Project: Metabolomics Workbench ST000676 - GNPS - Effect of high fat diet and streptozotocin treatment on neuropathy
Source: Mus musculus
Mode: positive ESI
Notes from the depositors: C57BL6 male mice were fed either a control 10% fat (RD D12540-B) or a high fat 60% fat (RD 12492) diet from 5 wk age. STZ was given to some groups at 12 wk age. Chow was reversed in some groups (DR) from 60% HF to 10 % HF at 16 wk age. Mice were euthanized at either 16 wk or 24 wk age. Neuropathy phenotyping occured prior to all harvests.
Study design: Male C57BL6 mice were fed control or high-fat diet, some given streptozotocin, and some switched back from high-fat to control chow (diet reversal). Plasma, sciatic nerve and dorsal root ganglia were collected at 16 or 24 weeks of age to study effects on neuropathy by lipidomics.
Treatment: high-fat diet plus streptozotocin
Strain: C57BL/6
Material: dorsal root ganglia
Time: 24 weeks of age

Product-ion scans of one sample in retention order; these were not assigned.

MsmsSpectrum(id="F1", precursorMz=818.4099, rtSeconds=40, m_z=[119.087,135.079,267.123,281.133,387.181,404.205,414.214,415.213,432.236,442.234,443.210,453.177,633.571,633.596], int=[0.08,0.03,0.04,0.07,0.26,0.21,0.06,1.00,0.63,0.03,0.07,0.02,0.08,0.05])

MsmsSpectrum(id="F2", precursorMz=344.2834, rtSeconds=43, m_z=[85.028,98.986,174.991,215.023,250.998,285.204,291.266,309.243,327.013,327.079,327.166,327.211,327.242,344.279], int=[0.10,0.04,0.04,0.03,0.04,0.07,0.03,0.04,0.08,0.38,0.13,0.03,0.03,1.00])

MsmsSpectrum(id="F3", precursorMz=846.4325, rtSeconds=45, m_z=[119.085,135.081,281.136,295.120,397.198,415.214,431.204,432.240,460.410,661.613,829.471], int=[0.09,0.03,0.06,0.02,0.02,1.00,0.04,0.58,0.59,0.34,0.15])

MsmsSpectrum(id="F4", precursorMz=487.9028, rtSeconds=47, m_z=[58.068,140.143,235.167,263.733,300.278,300.776,321.276,347.289,348.292,374.307,376.261,460.414,471.209,487.905], int=[0.04,0.07,0.01,0.03,0.47,0.01,0.02,0.02,0.04,0.01,0.19,0.37,0.01,1.00])

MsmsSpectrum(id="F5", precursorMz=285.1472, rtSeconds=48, m_z=[107.050,121.029,135.043,135.082,149.058,149.129,163.075,165.073,239.108,239.140,267.141,267.180,267.220,285.148], int=[0.19,0.08,0.18,0.10,0.07,0.02,0.32,0.03,0.04,0.03,0.03,0.02,0.05,1.00])

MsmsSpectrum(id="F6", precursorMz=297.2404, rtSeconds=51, m_z=[109.101,121.029,149.024,150.027,175.074,183.137,205.084,206.089,233.229,261.224,279.233,280.162,281.053,297.243], int=[0.05,0.05,1.00,0.92,0.05,0.06,0.11,0.26,0.09,0.05,0.49,0.37,0.06,0.74])

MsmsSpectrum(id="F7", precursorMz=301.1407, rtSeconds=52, m_z=[58.068,59.070,140.143,141.147,209.152,210.155,235.168,236.170,240.233,262.185,264.235,275.198,276.201,301.142], int=[0.24,0.03,0.19,0.07,0.08,0.03,0.07,0.04,0.04,0.02,0.06,0.02,0.02,1.00])

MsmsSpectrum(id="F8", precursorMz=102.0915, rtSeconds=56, m_z=[60.048,60.084,102.093], int=[1.00,0.13,0.79])

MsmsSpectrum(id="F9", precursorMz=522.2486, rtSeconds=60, m_z=[105.070,119.050,201.126,202.130,244.257,265.104,304.203,305.208,337.268,385.164,504.324,505.219,505.332,522.254], int=[0.13,0.06,0.04,0.04,0.03,0.12,0.15,0.22,0.07,0.17,0.04,1.00,0.22,0.72])

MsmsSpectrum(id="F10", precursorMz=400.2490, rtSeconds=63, m_z=[88.079,88.112,239.141,264.271,300.166,318.122,323.257,340.286,341.258,365.281,365.302,382.296,383.294,400.251], int=[0.02,1.00,0.02,0.05,0.07,0.04,0.04,0.02,0.02,0.03,0.03,0.13,0.09,0.84])

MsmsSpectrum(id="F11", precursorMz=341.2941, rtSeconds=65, m_z=[152.061,165.068,184.114,185.120,198.125,204.176,212.142,238.161,263.238,268.207,284.240,306.266,324.270,341.295], int=[0.01,0.01,0.06,0.01,0.02,0.02,0.09,0.02,0.01,0.20,0.02,0.01,0.02,1.00])

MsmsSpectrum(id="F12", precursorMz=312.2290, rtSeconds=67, m_z=[84.084,91.059,98.985,149.028,205.084,211.114,252.235,267.159,277.223,284.175,294.279,295.186,295.218,312.229], int=[0.07,0.04,0.07,0.13,0.10,0.07,0.04,0.04,0.10,0.08,0.36,0.04,0.25,1.00])

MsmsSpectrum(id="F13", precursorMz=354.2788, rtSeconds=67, m_z=[59.063,88.113,163.120,170.105,175.129,191.174,240.236,271.941,319.265,336.196,336.260,336.296,337.230,337.276], int=[0.40,1.00,0.02,0.02,0.03,0.03,0.04,0.03,0.13,0.03,0.07,0.02,0.03,0.32])

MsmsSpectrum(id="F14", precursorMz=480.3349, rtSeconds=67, m_z=[201.240,214.219,237.224,281.066,308.284,308.297,339.250,339.268,398.222,398.241,462.297,463.315,471.818,480.329], int=[0.07,0.12,0.05,0.11,0.08,0.41,0.24,0.23,0.05,0.10,0.05,0.07,0.43,1.00])

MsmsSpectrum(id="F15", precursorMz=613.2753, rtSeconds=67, m_z=[247.212,301.139,335.126,335.212,526.304,604.893], int=[0.03,0.26,1.00,0.06,0.03,0.09])

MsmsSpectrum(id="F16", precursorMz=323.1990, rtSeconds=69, m_z=[88.112,107.048,135.078,145.063,173.093,201.128,223.082,262.987,263.185,263.196,305.137,305.246,305.277,323.199], int=[0.06,0.07,0.17,0.08,0.18,0.12,0.09,0.14,0.06,0.12,0.11,0.09,0.06,1.00])

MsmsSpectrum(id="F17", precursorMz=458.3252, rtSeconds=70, m_z=[59.063,60.069,88.114,199.065,291.237,299.158,391.291,399.244,399.266,400.252,423.346,441.311,441.332,449.806], int=[1.00,0.18,0.16,0.17,0.18,0.32,0.14,0.85,0.34,0.31,0.18,0.19,0.41,0.36])

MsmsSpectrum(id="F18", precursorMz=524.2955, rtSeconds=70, m_z=[200.244,247.241,265.254,339.292,352.285,481.232,506.286,515.847,522.611,524.294], int=[0.02,0.02,0.03,1.00,0.05,0.04,0.06,0.06,0.02,0.66])

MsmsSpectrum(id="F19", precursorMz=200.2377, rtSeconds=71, m_z=[54.988,57.074,71.953,98.976,140.002,158.995,159.032,200.238], int=[0.07,0.04,0.03,1.00,0.21,0.08,0.12,0.85])

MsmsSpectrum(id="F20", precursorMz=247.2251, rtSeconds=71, m_z=[71.088,93.040,107.069,108.055,121.026,121.032,121.063,131.088,145.924,149.061,149.102,163.068,229.122,229.154], int=[0.28,0.22,0.31,0.21,0.51,0.17,0.44,0.17,0.18,1.00,0.18,0.26,0.46,0.46])

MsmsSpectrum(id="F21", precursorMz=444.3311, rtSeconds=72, m_z=[57.075,121.064,133.085,165.092,199.073,209.115,233.189,277.215,299.165,315.181,321.240,399.250,427.304,427.394], int=[0.04,0.09,0.06,0.08,0.09,0.07,0.05,0.10,0.22,0.49,0.04,1.00,0.95,0.03])

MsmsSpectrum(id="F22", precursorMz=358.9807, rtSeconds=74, m_z=[59.065,88.026,116.053,211.960,256.964,257.967,285.236,298.951,301.143,310.217,323.305,342.100,342.307,358.978], int=[0.04,0.03,0.16,0.09,0.03,0.09,0.11,0.10,0.09,0.06,0.02,0.19,0.03,1.00])

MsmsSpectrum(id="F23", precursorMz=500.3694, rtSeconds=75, m_z=[60.085,88.115,101.070,101.109,102.129,191.142,245.188,337.268,399.245,457.228,483.326,500.371], int=[0.02,0.02,0.03,0.02,0.46,0.01,0.01,0.01,0.08,0.07,0.05,1.00])

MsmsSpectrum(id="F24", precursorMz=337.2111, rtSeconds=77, m_z=[59.063,135.081,187.110,216.949,254.147,255.143,266.181,277.224,279.094,281.218,295.164,296.237,319.259,337.214], int=[1.00,0.05,0.03,0.02,0.02,0.04,0.02,0.02,0.09,0.02,0.02,0.10,0.07,0.86])

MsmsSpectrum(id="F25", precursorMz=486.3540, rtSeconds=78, m_z=[88.113,102.129,383.285,384.072,399.250,399.271,419.284,427.226,433.368,451.315,468.318,484.790,486.358], int=[0.37,0.01,0.01,0.03,0.01,0.04,0.02,0.07,0.02,0.02,0.01,0.02,1.00])

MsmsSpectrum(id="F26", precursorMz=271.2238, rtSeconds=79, m_z=[133.068,169.093,169.132,170.086,173.092,187.105,201.127,201.148,215.110,215.143,239.204,243.147,253.187,253.219], int=[0.17,0.25,0.19,0.19,0.25,0.20,0.97,0.20,0.56,1.00,0.52,0.22,0.31,0.52])

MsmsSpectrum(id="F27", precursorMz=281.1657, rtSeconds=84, m_z=[121.030,122.030,123.035,149.023,150.027,151.028,206.088,207.091,211.116,239.154,263.203,263.236,281.168], int=[0.04,0.04,0.03,0.46,0.72,1.00,0.07,0.19,0.03,0.02,0.02,0.03,0.24])

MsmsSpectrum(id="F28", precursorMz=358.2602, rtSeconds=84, m_z=[165.054,193.123,221.118,253.147,256.964,277.183,281.214,285.239,309.205,317.186,340.288,341.094,341.310,358.264], int=[0.07,0.09,0.11,0.20,0.41,0.11,0.31,0.22,0.64,0.07,0.07,1.00,0.09,0.25])

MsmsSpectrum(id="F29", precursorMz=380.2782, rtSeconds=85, m_z=[59.062,89.060,102.128,149.025,205.081,233.075,250.092,251.047,279.096,338.967,345.275,362.313,363.301,380.278], int=[0.03,0.03,1.00,0.09,0.05,0.04,0.05,0.12,0.05,0.11,0.02,0.09,0.07,0.31])

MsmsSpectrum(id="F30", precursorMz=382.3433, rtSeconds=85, m_z=[59.062,88.112,102.124,140.140,149.025,263.236,273.161,301.136,301.293,347.230,347.303,365.249,365.314,382.347], int=[0.31,0.06,0.08,0.09,0.08,0.05,0.05,0.06,0.06,0.18,0.09,0.15,0.11,1.00])

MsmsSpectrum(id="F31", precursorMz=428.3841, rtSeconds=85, m_z=[59.061,88.114,102.131,267.161,271.151,321.177,322.191,327.069,340.205,379.284,392.260,393.294,410.330,428.381], int=[0.20,0.41,0.16,0.52,0.13,0.15,0.43,0.13,0.23,0.12,0.17,0.17,0.12,1.00])

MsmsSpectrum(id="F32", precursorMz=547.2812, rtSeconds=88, m_z=[59.063,133.086,177.116,184.074,185.076,248.211,291.233,292.232,403.238,404.225,404.247,529.366,530.378,547.283], int=[0.10,0.03,0.03,0.14,0.04,0.04,0.03,0.06,0.04,0.03,0.04,0.05,0.45,1.00])

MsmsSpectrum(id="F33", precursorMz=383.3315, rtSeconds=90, m_z=[59.064,81.071,149.057,225.160,243.173,247.249,261.179,277.158,295.167,301.142,323.197,365.250,365.300,383.332], int=[0.02,0.02,0.01,0.01,0.01,0.01,0.01,0.03,0.02,0.30,0.02,0.01,0.01,1.00])

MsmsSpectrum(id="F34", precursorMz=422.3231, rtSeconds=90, m_z=[59.058,260.152,302.200,315.013,327.046,363.252,376.259,376.311,377.263,405.276,405.319,422.329], int=[0.01,0.01,0.01,0.01,0.02,0.53,0.03,0.03,0.05,0.01,0.03,1.00])

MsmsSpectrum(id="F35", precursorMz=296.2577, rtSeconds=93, m_z=[121.029,149.023,205.085,279.158], int=[0.03,1.00,0.19,0.23])

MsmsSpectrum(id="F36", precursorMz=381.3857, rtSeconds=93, m_z=[58.068,102.128,103.089,103.129,140.142,215.141,252.059,260.957,321.172,321.201,363.285,363.333,364.321,381.384], int=[0.04,0.10,0.02,0.04,0.12,0.02,0.02,0.03,0.02,0.02,0.05,0.02,0.03,1.00])

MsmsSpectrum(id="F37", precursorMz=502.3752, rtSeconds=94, m_z=[89.059,121.066,133.085,165.091,177.112,247.202,291.229,335.253,359.205,361.272,443.274,446.180,485.346,502.369], int=[0.02,0.01,0.04,0.04,0.02,0.03,0.08,0.01,0.13,0.03,0.04,0.01,0.42,1.00])

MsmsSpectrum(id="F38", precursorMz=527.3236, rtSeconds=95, m_z=[135.080,149.096,163.146,191.142,386.271,398.163,398.187,454.230,483.150,483.180,510.296,510.315,510.414,527.322], int=[0.08,0.07,0.03,0.68,0.02,0.05,0.03,0.09,0.03,0.08,0.10,0.05,0.06,1.00])

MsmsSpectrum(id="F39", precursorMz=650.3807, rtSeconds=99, m_z=[145.068,147.046,191.072,221.083,235.099,323.155,411.208,453.249,509.383,518.312,534.303,563.380,615.333,650.380], int=[0.01,0.10,0.04,0.01,0.01,0.01,0.02,0.10,0.04,0.02,0.02,0.01,0.03,1.00])

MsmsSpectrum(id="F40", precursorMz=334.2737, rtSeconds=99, m_z=[133.105,203.141,219.175,256.961,293.183,299.254,316.201,316.251,317.155,317.203,317.244,317.280,317.308,334.278], int=[0.06,0.11,1.00,0.03,0.38,0.13,0.04,0.04,0.04,0.05,0.05,0.05,0.04,0.76])

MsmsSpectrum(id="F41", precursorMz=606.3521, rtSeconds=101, m_z=[103.023,147.047,191.072,221.081,235.103,279.136,367.168,409.220,524.279,548.375,553.394,571.329,589.339,606.351], int=[0.01,0.12,0.03,0.04,0.02,0.01,0.02,0.13,0.01,0.01,0.01,0.01,0.01,1.00])

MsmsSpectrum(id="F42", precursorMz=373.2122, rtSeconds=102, m_z=[59.063,132.137,306.268,310.303,338.317,355.276,355.375,355.386,356.104,356.128,356.211,356.244,356.282,373.211], int=[0.02,0.02,0.01,0.02,0.03,0.03,0.02,0.03,0.02,0.02,0.03,0.01,0.04,1.00])

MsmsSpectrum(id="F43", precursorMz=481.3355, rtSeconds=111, m_z=[309.296,339.290,340.292,420.259,463.300], int=[0.05,0.14,1.00,0.05,0.27])

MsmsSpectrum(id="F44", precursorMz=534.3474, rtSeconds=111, m_z=[119.086,133.064,146.982,263.131,327.296,328.288,329.292,383.187,397.167,474.252,475.223,475.272,517.257,517.314], int=[0.27,0.05,0.06,0.09,0.06,0.04,0.05,0.05,0.06,0.08,0.05,0.34,1.00,0.08])

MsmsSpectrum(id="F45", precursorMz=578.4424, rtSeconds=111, m_z=[252.265,264.266,279.089,282.278,300.290,301.143,301.293,457.202,475.207,517.151,517.174,517.249,518.254,578.438], int=[0.06,0.02,0.03,0.95,0.69,0.04,0.02,0.57,0.03,0.04,0.05,0.03,0.51,1.00])

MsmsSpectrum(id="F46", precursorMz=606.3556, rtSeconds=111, m_z=[147.049,184.070,311.291,321.205,409.226,457.203,503.211,518.250,532.326,546.250,548.311,548.340,548.364,606.360], int=[0.12,0.14,0.21,0.14,0.12,0.34,0.27,0.30,0.15,0.98,0.20,0.12,0.29,1.00])

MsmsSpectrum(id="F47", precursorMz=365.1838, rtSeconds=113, m_z=[121.068,149.028,149.060,165.089,201.128,217.159,305.239,305.263,320.288,320.305,324.202,347.276,347.310,365.188], int=[0.04,0.06,0.08,0.05,0.06,0.06,0.21,0.06,0.05,0.05,0.04,0.04,0.05,1.00])

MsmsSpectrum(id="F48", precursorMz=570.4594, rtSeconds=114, m_z=[89.063,104.107,133.084,177.111,184.073,185.080,186.076,371.226,493.347,511.278,511.358,512.361,553.424,570.451], int=[0.02,0.02,0.04,0.02,0.06,0.04,0.02,0.19,0.02,0.18,0.15,0.69,0.04,1.00])

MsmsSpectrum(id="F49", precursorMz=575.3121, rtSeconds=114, m_z=[59.063,149.023,150.027,205.080,206.093,279.159,280.161,280.262,297.186,297.240,297.256,515.277,539.255,575.311], int=[0.10,0.15,0.05,0.08,0.07,0.19,0.17,0.02,0.02,0.02,0.02,0.01,0.02,1.00])

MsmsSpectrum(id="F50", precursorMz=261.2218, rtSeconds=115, m_z=[77.042,98.974,107.050,121.068,135.080,139.998,149.094,160.001,163.112,177.127,191.142,205.161,226.146,261.220], int=[0.03,0.08,0.57,0.04,1.00,0.04,0.06,0.06,0.43,0.11,0.18,0.11,0.02,0.62])

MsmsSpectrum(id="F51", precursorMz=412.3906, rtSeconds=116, m_z=[59.063,84.081,132.138,165.167,354.256,354.338,359.296,367.236,394.318,412.390], int=[0.29,0.01,0.02,0.02,0.03,0.01,0.02,0.01,0.06,1.00])

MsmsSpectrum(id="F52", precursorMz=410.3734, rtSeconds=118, m_z=[59.063,102.126,121.102,132.139,352.218,352.326,369.211,375.292,378.322,392.261,392.353,393.229,393.257,410.373], int=[0.31,0.01,0.01,0.05,0.03,0.01,0.05,0.03,0.01,0.02,0.04,0.02,0.02,1.00])

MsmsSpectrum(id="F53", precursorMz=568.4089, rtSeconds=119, m_z=[104.108,184.073,492.345,510.357,568.411], int=[0.02,0.11,0.07,1.00,0.15])

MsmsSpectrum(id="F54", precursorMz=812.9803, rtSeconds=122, m_z=[104.107,184.075,473.264,510.357,511.360,532.339,533.336,548.297,584.281,812.980], int=[0.03,0.04,0.16,0.70,1.00,0.61,0.03,0.04,0.03,0.73])

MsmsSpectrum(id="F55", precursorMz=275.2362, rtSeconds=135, m_z=[107.051,121.064,135.080,154.981,163.111,177.130,191.142,205.159,256.965,275.239], int=[0.49,0.08,1.00,0.03,0.61,0.05,0.23,0.33,0.04,0.54])

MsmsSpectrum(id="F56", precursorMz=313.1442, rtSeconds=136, m_z=[65.040,91.056,121.030,149.023,167.149,201.125,205.086,239.066,255.180,281.256,295.195,295.283,296.204,313.147], int=[0.02,0.80,0.04,1.00,0.03,0.02,0.33,0.03,0.02,0.02,0.78,0.04,0.04,0.59])

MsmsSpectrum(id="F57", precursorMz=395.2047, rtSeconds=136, m_z=[58.068,140.142,195.125,295.197,313.174,354.186,354.216,354.242,363.296,377.217,377.270,378.259,378.285,378.323], int=[0.20,0.65,0.21,1.00,0.48,0.29,0.19,0.35,0.17,0.22,0.18,0.80,0.23,0.58])

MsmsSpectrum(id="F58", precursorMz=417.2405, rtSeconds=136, m_z=[59.068,195.096,295.197,296.191,297.180,297.197,335.124,335.205,357.207,357.232,357.259,399.293,399.320,417.242], int=[0.02,0.01,0.05,0.04,0.02,0.10,0.09,0.01,0.04,0.05,0.01,0.01,0.04,1.00])

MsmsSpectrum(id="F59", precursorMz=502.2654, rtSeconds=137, m_z=[147.086,161.959,161.975,359.213,363.339,441.208,441.228,443.254,459.215,485.270,485.299,485.337,485.352,502.270], int=[0.01,0.01,0.01,0.03,0.03,0.18,0.01,0.03,0.08,0.03,0.04,0.02,0.10,1.00])

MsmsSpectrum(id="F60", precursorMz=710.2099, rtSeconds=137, m_z=[367.110,650.422,690.982,693.175,710.204], int=[0.16,0.03,0.02,1.00,0.45])

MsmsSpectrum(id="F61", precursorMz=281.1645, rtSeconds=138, m_z=[65.042,121.031,122.036,123.035,127.089,149.023,150.027,151.028,205.088,206.089,207.090,263.235,281.165], int=[0.02,0.05,0.03,0.04,0.03,0.57,0.87,1.00,0.05,0.09,0.20,0.03,0.33])

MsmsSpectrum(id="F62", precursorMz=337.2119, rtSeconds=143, m_z=[59.063,254.150,279.090,280.294,306.277,310.304,319.286,337.216], int=[1.00,0.02,0.04,0.02,0.02,0.03,0.03,0.58])

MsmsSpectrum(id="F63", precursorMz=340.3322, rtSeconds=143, m_z=[57.073,59.063,102.129,264.271,282.280,282.317,298.310,299.210,305.208,305.261,305.285,322.221,322.285,323.300], int=[0.04,0.88,0.02,0.02,1.00,0.02,0.03,0.03,0.03,0.03,0.04,0.04,0.04,0.08])

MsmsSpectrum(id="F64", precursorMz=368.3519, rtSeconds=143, m_z=[59.062,88.112,89.115,89.122,101.059,219.170,309.282,323.309,333.265,333.284,350.340,351.163,351.281,368.350], int=[0.03,0.09,0.04,0.03,0.04,0.08,0.25,0.03,0.04,0.09,0.13,0.05,0.05,1.00])

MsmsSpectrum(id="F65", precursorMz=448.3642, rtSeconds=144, m_z=[59.063,96.082,147.120,167.143,170.123,310.316,321.214,366.291,367.331,367.351,388.235,390.344,413.323,431.335], int=[1.00,0.29,0.10,0.05,0.20,0.14,0.28,0.15,0.08,0.15,0.15,0.23,0.16,0.33])

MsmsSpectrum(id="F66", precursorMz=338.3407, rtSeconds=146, m_z=[59.063,60.067,60.083,149.022,177.168,255.143,279.100,303.294,320.313,321.189,321.279,321.312,321.327,338.338], int=[0.59,0.10,0.19,0.07,0.03,0.03,0.05,0.03,0.06,0.06,0.02,0.03,0.03,1.00])

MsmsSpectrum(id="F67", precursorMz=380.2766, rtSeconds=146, m_z=[102.128,149.023,193.145,222.147,238.141,251.041,251.053,279.167,321.212,322.220,334.280,339.180,363.297,380.275], int=[0.75,0.06,0.12,0.14,0.05,0.05,0.07,0.05,0.71,0.07,0.07,0.08,0.09,1.00])

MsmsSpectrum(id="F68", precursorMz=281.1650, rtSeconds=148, m_z=[121.026,122.032,123.034,149.023,150.025,151.028,205.089,206.090,207.091,281.167], int=[0.05,0.04,0.03,0.55,0.88,1.00,0.03,0.08,0.21,0.27])

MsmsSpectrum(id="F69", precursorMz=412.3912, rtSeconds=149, m_z=[59.063,88.112,371.224,376.320,377.330,394.372,394.392,395.245,395.277,395.338,412.388], int=[0.28,0.01,0.06,0.29,0.01,0.02,0.01,0.01,0.01,0.02,1.00])

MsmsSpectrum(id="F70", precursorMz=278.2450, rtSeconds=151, m_z=[98.974,107.065,115.078,121.029,123.086,149.023,158.010,165.095,205.086,218.037,218.081,243.117,261.246,278.247], int=[0.12,0.03,0.02,0.03,0.03,0.63,0.18,0.02,0.16,0.02,0.02,0.08,0.06,1.00])

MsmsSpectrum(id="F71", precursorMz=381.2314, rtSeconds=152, m_z=[102.129,149.058,321.209,322.224,339.236,345.311,363.275,363.319], int=[0.08,0.02,1.00,0.02,0.04,0.02,0.02,0.03])

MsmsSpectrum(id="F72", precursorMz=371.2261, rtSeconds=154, m_z=[59.063,102.128,129.053,211.151,255.119,270.282,301.280,311.247,319.305,326.308,353.362,354.340,356.219,371.225], int=[0.13,0.13,0.03,0.02,0.02,0.18,0.02,0.02,0.03,0.08,0.06,0.16,0.02,1.00])

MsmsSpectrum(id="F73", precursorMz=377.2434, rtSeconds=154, m_z=[98.978,113.025,135.079,214.956,217.049,217.066,256.964,257.970,261.042,321.061,321.172,336.185,336.201,377.246], int=[0.01,0.01,0.02,0.01,0.07,0.02,0.21,0.01,0.06,0.02,0.01,0.09,0.03,1.00])

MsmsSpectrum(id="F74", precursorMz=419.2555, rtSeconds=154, m_z=[59.064,85.104,89.073,149.023,275.159,293.170,293.186,402.352,419.261], int=[0.07,0.01,0.03,0.10,0.03,0.03,0.02,0.04,1.00])

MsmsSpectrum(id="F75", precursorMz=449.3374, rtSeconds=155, m_z=[59.063,74.098,88.116,115.078,149.065,171.151,296.281,368.317,386.355,389.118,389.158,414.357,431.393,449.340], int=[0.19,0.03,0.02,0.01,0.01,0.01,0.02,0.01,0.02,0.04,0.01,0.01,0.02,1.00])

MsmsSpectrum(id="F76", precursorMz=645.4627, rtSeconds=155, m_z=[89.060,133.086,177.114,221.133,221.146,270.281,357.326,376.263,376.321,524.826,526.401,628.479,636.958,645.468], int=[0.02,0.05,0.03,0.02,0.01,0.08,0.02,0.13,0.14,0.03,0.02,0.02,0.15,1.00])

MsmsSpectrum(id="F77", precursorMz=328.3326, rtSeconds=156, m_z=[59.063,121.101,270.275,280.301,292.295,293.285,310.310,311.294,328.329], int=[0.71,0.02,0.09,0.04,0.03,0.02,0.43,0.08,1.00])

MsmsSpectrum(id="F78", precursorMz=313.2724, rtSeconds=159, m_z=[91.055,109.105,149.023,183.061,205.084,239.074,263.229,268.274,270.281,295.286,313.274], int=[0.87,0.02,1.00,0.03,0.33,0.03,0.02,0.07,0.03,0.05,0.52])

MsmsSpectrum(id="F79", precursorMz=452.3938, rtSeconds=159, m_z=[57.071,89.061,133.087,177.112,195.125,239.148,308.299,329.298,392.276,399.325,417.348,434.218,435.372,452.396], int=[0.02,0.06,0.04,0.04,0.03,0.15,0.06,0.02,0.03,0.06,0.03,0.02,1.00,0.94])

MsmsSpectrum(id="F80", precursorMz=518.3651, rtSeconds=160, m_z=[159.066,231.120,307.277,381.287,381.305,396.034,431.273,441.307,441.329,460.366,483.262,501.299,501.336,502.463], int=[0.63,0.05,0.06,0.18,1.00,0.07,0.10,0.16,0.13,0.36,0.05,0.05,0.31,0.26])

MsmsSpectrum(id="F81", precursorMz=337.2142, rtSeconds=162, m_z=[59.063,201.046,279.097,310.315,320.299,337.212], int=[1.00,0.02,0.03,0.04,0.03,0.78])

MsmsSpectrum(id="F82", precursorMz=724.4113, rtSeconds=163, m_z=[88.114,715.964,724.409], int=[0.16,0.03,1.00])

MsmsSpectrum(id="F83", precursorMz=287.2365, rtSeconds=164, m_z=[93.069,107.050,135.080,147.081,149.093,161.095,175.116,203.137,245.144,252.203,270.172,270.212,270.279,287.239], int=[0.05,0.08,0.25,0.04,0.10,0.06,0.04,0.13,0.12,0.04,0.06,0.11,1.00,0.93])

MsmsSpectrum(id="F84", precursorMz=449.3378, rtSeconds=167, m_z=[59.062,74.098,88.109,149.057,285.222,367.229,368.336,376.262,386.348,389.208,389.247,391.222,431.333,449.341], int=[0.23,0.01,0.01,0.03,0.01,0.03,0.01,0.03,0.01,0.02,0.02,0.01,0.01,1.00])

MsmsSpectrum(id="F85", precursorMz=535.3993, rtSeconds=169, m_z=[89.061,133.086,177.114,221.140,256.301,257.305,313.306,394.327,414.769,503.317,518.359,526.888,527.373,535.401], int=[0.04,0.04,0.04,0.02,0.20,0.25,0.02,0.02,0.05,0.02,0.05,0.29,0.01,1.00])

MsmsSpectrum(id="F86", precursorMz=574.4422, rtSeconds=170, m_z=[149.024,205.086,279.161,296.183,296.295,296.333], int=[0.48,0.40,1.00,0.05,0.66,0.05])

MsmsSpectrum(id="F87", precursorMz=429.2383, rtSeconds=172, m_z=[59.065,85.031,88.110,256.305,295.187,341.157,369.238,370.307,383.326,383.334,412.325,429.245], int=[0.18,0.11,0.08,0.09,0.20,0.11,0.15,0.11,0.08,0.23,0.41,1.00])

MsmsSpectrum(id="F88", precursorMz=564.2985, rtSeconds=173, m_z=[161.964,256.301,257.304,443.224,461.234,504.274,505.276,564.296], int=[0.04,0.07,0.05,0.61,0.08,1.00,0.03,0.55])

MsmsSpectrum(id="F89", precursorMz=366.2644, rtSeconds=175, m_z=[59.063,88.114,279.101,366.264], int=[0.15,1.00,0.04,0.32])

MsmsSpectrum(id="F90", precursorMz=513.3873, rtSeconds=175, m_z=[89.061,133.084,155.096,177.110,221.136,240.230,256.300,265.164,453.216,495.387,503.319,504.870,504.897,513.386], int=[0.06,0.10,0.03,0.04,0.03,0.09,0.05,0.03,0.04,0.04,0.03,0.29,0.04,1.00])

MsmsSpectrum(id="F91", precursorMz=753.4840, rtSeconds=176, m_z=[121.066,256.308,257.300,291.234,681.897,744.967,745.516,751.054,753.488], int=[0.02,0.07,0.02,0.12,0.04,1.00,0.11,0.03,0.89])
